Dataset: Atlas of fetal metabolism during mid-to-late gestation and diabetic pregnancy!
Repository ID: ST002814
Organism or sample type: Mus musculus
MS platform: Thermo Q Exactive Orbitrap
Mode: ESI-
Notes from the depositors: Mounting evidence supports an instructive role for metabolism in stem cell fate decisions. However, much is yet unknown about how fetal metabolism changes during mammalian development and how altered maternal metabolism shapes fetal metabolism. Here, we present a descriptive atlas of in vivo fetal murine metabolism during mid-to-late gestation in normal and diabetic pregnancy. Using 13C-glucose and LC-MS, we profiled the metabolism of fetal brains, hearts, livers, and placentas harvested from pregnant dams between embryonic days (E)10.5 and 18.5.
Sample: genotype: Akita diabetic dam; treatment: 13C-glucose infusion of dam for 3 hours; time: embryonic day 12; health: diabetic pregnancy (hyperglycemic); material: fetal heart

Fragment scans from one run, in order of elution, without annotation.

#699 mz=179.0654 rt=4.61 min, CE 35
{57.0436, 17}; {59.0537, 19}; {61.9868, 78}; {78.9575, 100}; {80.9636, 80}; {94.0284, 32}; {107.9744, 16}; {119.0489, 47}; {135.0435, 21}; {137.0342, 62}; {151.0153, 55}; {163.0387, 49}; {174.9169, 19}

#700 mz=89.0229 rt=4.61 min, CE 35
{58.9481, 1}; {71.0123, 2}; {87.0074, 2}; {89.0229, 100}

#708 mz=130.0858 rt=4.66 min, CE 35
{130.0453, 2}; {130.0858, 100}; {130.1208, 1}

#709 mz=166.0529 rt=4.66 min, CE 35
{68.9943, 5}; {79.9558, 37}; {80.9637, 3}; {166.0529, 100}

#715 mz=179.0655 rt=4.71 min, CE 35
{58.9820, 24}; {61.9868, 69}; {78.9575, 56}; {80.9635, 100}; {94.0284, 48}; {137.0343, 86}; {137.0585, 28}; {151.0153, 57}; {158.0517, 24}; {163.0397, 25}

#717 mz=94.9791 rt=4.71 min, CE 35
{67.0286, 2}; {76.9685, 100}; {79.9558, 4}; {94.9791, 90}

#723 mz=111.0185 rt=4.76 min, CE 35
{67.0285, 10}; {83.0116, 3}; {83.0485, 5}; {111.0186, 100}

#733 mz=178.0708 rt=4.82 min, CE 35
{59.9838, 1}; {60.9916, 100}; {61.9869, 6}; {116.0702, 5}; {160.0597, 1}

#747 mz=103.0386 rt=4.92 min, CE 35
{59.0124, 14}; {60.0076, 100}; {70.9424, 7}; {72.0074, 15}; {92.9984, 7}

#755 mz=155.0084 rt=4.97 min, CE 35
{83.0486, 1}; {84.0075, 1}; {93.0330, 4}; {109.0392, 1}; {110.9899, 2}; {111.0185, 100}; {111.0436, 3}; {111.0511, 2}; {112.0218, 8}; {137.0341, 2}; {137.9819, 1}; {155.0091, 3}

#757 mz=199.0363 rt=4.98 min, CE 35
{62.9626, 100}; {80.9731, 29}; {128.9951, 1}; {199.0363, 99}

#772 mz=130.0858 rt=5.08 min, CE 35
{69.0331, 1}; {76.9068, 1}; {82.0279, 1}; {85.0282, 1}; {86.0598, 3}; {87.0437, 1}; {112.0388, 2}; {113.0228, 1}; {130.0858, 100}

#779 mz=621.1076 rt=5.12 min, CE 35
{62.9626, 5}; {199.0364, 100}; {199.1099, 1}; {421.0618, 3}

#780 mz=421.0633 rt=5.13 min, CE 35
{62.9626, 16}; {80.9731, 2}; {198.9667, 1}; {199.0364, 100}; {199.1169, 1}

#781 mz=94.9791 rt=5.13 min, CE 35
{67.0287, 1}; {76.9685, 100}; {94.9791, 74}

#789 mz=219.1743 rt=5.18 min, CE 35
{219.0827, 1}; {219.1400, 1}; {219.1744, 100}; {219.2191, 1}; {219.2542, 1}

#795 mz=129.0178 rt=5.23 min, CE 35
{55.0175, 3}; {57.0331, 45}; {58.9924, 35}; {67.0174, 100}; {68.9942, 32}; {71.0122, 3}; {83.0120, 3}; {85.0280, 21}; {86.0596, 4}; {112.0388, 3}; {129.0172, 12}

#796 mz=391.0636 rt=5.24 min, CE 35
{57.0331, 6}; {62.9626, 1}; {67.0174, 2}; {71.0123, 3}; {83.0124, 1}; {85.0280, 13}; {99.0071, 1}; {101.0227, 2}; {128.9768, 2}; {129.0178, 100}; {129.0534, 1}; {147.0282, 1}; {191.0183, 14}; {199.0364, 6}

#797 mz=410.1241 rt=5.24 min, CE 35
{62.9626, 19}; {80.9731, 3}; {199.0365, 100}; {199.0670, 2}; {199.1081, 2}

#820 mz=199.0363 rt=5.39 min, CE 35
{62.9627, 100}; {78.9576, 1}; {80.9732, 28}; {199.0364, 96}

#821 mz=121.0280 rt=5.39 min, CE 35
{57.9339, 1}; {71.0122, 2}; {93.0331, 8}; {121.0280, 100}

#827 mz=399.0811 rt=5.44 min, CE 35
{62.9626, 14}; {80.9731, 3}; {199.0364, 100}; {199.1094, 1}

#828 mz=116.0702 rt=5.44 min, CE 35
{60.9916, 1}; {72.0440, 1}; {73.0281, 2}; {98.0232, 1}; {116.0702, 100}

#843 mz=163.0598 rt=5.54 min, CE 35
{57.0330, 3}; {59.0124, 10}; {71.0124, 30}; {73.0278, 5}; {83.0122, 11}; {84.9827, 2}; {85.0280, 16}; {89.0231, 7}; {96.9646, 9}; {97.0279, 3}; {99.0075, 2}; {101.0229, 100}; {113.0230, 31}; {119.0483, 3}; {120.0436, 3}; {131.0336, 6}; {163.0600, 55}

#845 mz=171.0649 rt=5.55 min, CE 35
{58.0285, 23}; {59.0125, 17}; {69.0848, 18}; {71.0124, 21}; {78.9573, 23}; {83.0122, 19}; {85.0276, 22}; {87.0073, 39}; {111.0072, 28}; {111.0546, 23}; {111.0805, 45}; {129.0540, 31}; {129.0905, 100}; {141.8948, 18}; {154.9459, 50}; {155.0444, 45}

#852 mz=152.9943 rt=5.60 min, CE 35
{62.9627, 49}; {80.9732, 100}; {89.0527, 6}; {109.0394, 14}; {111.0187, 20}; {124.1428, 8}

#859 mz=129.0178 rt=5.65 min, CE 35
{55.0176, 3}; {57.0331, 38}; {58.9924, 25}; {67.0174, 100}; {68.0206, 2}; {68.9942, 24}; {71.0124, 2}; {83.0124, 2}; {84.0048, 2}; {85.0280, 17}; {99.0073, 3}; {129.0175, 11}

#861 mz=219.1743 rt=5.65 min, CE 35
{132.0437, 1}; {219.1745, 100}

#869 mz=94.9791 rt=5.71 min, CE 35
{76.9485, 1}; {76.9685, 100}; {94.9791, 78}

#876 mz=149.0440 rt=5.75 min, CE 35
{56.9183, 5}; {57.0010, 5}; {71.0125, 9}; {80.9636, 100}; {89.0229, 10}; {108.0188, 57}; {122.0357, 16}; {136.0143, 6}

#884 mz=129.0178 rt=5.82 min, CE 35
{59.0124, 4}; {67.9761, 4}; {70.0282, 22}; {72.0076, 5}; {80.9206, 3}; {80.9939, 6}; {82.8949, 3}; {84.0077, 3}; {85.0642, 5}; {87.0435, 9}; {88.0389, 100}; {102.0181, 17}; {114.0182, 9}

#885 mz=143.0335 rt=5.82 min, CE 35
{56.9943, 58}; {60.9915, 7}; {71.0124, 9}; {73.0392, 8}; {74.0232, 29}; {79.9789, 5}; {83.0488, 12}; {84.0440, 16}; {87.0071, 6}; {88.0389, 53}; {98.0232, 11}; {99.0956, 6}; {100.9840, 8}; {101.0592, 100}; {101.0705, 16}; {102.0546, 9}; {103.0497, 9}; {116.0338, 22}

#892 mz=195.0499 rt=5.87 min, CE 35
{50.9909, 41}; {75.0073, 93}; {78.9576, 54}; {151.0393, 63}; {158.0299, 52}; {195.0491, 100}

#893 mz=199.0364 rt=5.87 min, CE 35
{58.9924, 2}; {62.9627, 100}; {68.9943, 3}; {78.9576, 1}; {80.9732, 27}; {128.9954, 9}; {146.9862, 1}; {199.0364, 100}

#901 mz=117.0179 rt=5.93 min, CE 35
{59.0124, 16}; {60.9916, 58}; {71.0125, 9}; {72.9684, 25}; {73.0280, 100}; {75.0676, 8}; {99.9248, 9}; {117.0181, 26}

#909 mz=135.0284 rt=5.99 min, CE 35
{59.0124, 4}; {71.0123, 2}; {72.9916, 15}; {75.0073, 100}; {76.0105, 4}; {87.0072, 1}; {89.0229, 3}; {109.9404, 1}; {117.0179, 8}; {135.0284, 67}

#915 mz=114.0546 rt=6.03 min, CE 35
{66.0333, 2}; {71.0123, 2}; {86.0234, 1}; {114.0546, 100}

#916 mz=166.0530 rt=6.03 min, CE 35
{68.9943, 5}; {79.9558, 34}; {80.9637, 3}; {122.9661, 1}; {124.0057, 1}; {166.0529, 100}

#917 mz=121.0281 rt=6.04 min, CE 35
{74.0822, 1}; {91.8769, 1}; {93.0331, 10}; {108.0201, 3}; {121.0280, 100}

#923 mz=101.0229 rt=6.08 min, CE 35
{55.0175, 2}; {56.9944, 100}; {57.0331, 4}; {60.9916, 62}; {71.0124, 3}; {73.0280, 4}; {80.0106, 2}; {85.0396, 2}; {99.0412, 7}; {101.0229, 3}

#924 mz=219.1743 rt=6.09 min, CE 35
{60.9917, 2}; {135.0287, 1}; {157.0104, 1}; {219.1745, 100}

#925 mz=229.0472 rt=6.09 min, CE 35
{62.9627, 100}; {80.9731, 4}; {107.0480, 1}; {110.9839, 3}; {129.0933, 1}; {141.0907, 2}; {158.1598, 1}; {198.9610, 2}; {199.0090, 2}; {199.0365, 89}; {229.0474, 52}

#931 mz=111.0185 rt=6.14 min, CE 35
{65.0360, 5}; {83.0485, 8}; {111.0186, 100}

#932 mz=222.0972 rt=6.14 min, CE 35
{57.0331, 10}; {59.0124, 10}; {59.9838, 11}; {60.9916, 100}; {71.0124, 13}; {73.0280, 37}; {83.0124, 5}; {87.0073, 6}; {101.0229, 34}; {130.0493, 10}

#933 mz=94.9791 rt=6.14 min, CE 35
{76.9685, 100}; {76.9889, 1}; {77.9680, 1}; {94.9791, 80}

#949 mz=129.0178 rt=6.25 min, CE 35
{70.0284, 27}; {72.9917, 27}; {85.0279, 32}; {87.0436, 69}; {88.0391, 37}; {90.9700, 18}; {114.0184, 100}

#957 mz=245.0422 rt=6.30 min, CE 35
{60.9917, 2}; {78.9575, 36}; {96.9681, 2}; {116.0702, 1}; {128.0338, 2}; {129.1017, 1}; {152.9743, 2}; {152.9944, 100}; {153.0207, 1}; {153.0441, 2}; {171.0049, 48}; {245.0422, 48}

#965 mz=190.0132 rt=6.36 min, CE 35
{57.0332, 2}; {71.0122, 2}; {85.0279, 2}; {87.0072, 1}; {102.0049, 2}; {102.0333, 100}; {102.0584, 1}; {103.0366, 2}; {129.0177, 3}; {146.0232, 24}

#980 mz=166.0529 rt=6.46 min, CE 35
{68.9943, 8}; {75.0072, 1}; {76.0105, 1}; {79.9353, 1}; {79.9558, 35}; {80.9637, 3}; {96.0187, 1}; {124.0137, 7}; {166.0529, 100}

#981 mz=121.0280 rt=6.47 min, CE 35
{76.9572, 1}; {78.0755, 1}; {93.0331, 12}; {93.9876, 1}; {94.9916, 2}; {108.0196, 2}; {121.0280, 100}

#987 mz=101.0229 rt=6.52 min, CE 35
{56.9944, 100}; {60.9916, 55}; {71.0124, 3}; {73.0281, 5}; {83.0121, 4}; {99.0414, 4}; {101.0232, 4}
